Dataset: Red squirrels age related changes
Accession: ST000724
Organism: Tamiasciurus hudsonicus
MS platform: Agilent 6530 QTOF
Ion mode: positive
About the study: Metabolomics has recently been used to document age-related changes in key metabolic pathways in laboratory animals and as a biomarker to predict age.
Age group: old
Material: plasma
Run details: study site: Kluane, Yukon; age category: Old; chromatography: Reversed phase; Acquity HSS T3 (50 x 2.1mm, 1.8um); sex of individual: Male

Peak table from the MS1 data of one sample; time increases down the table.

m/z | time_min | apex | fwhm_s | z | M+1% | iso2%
443.132 | 1.69 | 3.8e3 | 5 | - | - | -
211.060 | 1.70 | 4.0e3 | 6 | - | - | -
164.075 | 1.70 | 3.8e3 | 11 | - | - | -
211.063 | 1.71 | 3.8e3 | 5 | - | - | -
130.072 | 1.72 | 6.1e3 | 8 | - | - | -
232.065 | 1.72 | 4.5e3 | 4 | - | - | -
150.053 | 1.73 | 3.3e3 | 5 | - | - | -
105.529 | 1.73 | 3.3e3 | 6 | - | - | -
175.048 | 1.74 | 1.9e4 | 13 | 1 | 12 | -
172.976 | 1.77 | 5.3e3 | 14 | - | - | -
72.081 | 1.77 | 4.0e3 | 36 | - | - | -
186.112 | 1.80 | 6.4e3 | 10 | - | - | -
160.077 | 1.80 | 1.3e4 | 11 | 1 | 14 | -
177.102 | 1.80 | 9.1e3 | 12 | - | - | -
231.085 | 1.81 | 5.6e3 | 7 | 1 | 14 | -
221.092 | 1.83 | 7.6e3 | 11 | 1 | 19 | 29
144.066 | 1.83 | 5.1e3 | 5 | - | - | -
203.072 | 1.83 | 4.7e3 | 5 | - | - | -
154.064 | 1.84 | 8.8e3 | 9 | - | - | -
253.082 | 1.84 | 3.7e3 | 7 | - | - | -
443.129 | 1.85 | 5.5e3 | 5 | 1 | 27 | -
284.099 | 1.87 | 1.9e4 | 5 | 1 | 13 | -
152.057 | 1.87 | 1.0e4 | 6 | - | - | -
294.155 | 1.87 | 8.8e3 | 13 | 1 | 20 | -
168.063 | 1.87 | 3.9e3 | 13 | - | - | -
211.087 | 1.90 | 3.2e3 | 8 | - | - | -
166.048 | 1.95 | 3.6e3 | 13 | - | - | -
326.090 | 1.95 | 3.4e3 | 5 | 1 | 19 | -
203.056 | 1.95 | 4.9e3 | 4 | - | - | -
203.054 | 2.00 | 5.0e3 | 30 | - | - | -
202.051 | 2.01 | 3.7e3 | 9 | - | - | -
262.165 | 2.02 | 1.1e4 | 6 | 1 | 18 | -
255.098 | 2.02 | 1.0e4 | 6 | 1 | 13 | -
212.091 | 2.05 | 6.2e3 | 7 | 1 | 17 | -
174.112 | 2.07 | 7.7e3 | 9 | - | - | -
158.003 | 2.08 | 4.7e3 | 47 | - | - | -
293.243 | 2.11 | 7.4e3 | 6 | 1 | 20 | -
139.038 | 2.12 | 5.6e3 | 10 | - | - | -
189.107 | 2.12 | 3.3e3 | 7 | 1 | 23 | -
169.047 | 2.14 | 1.9e4 | 6 | - | - | -
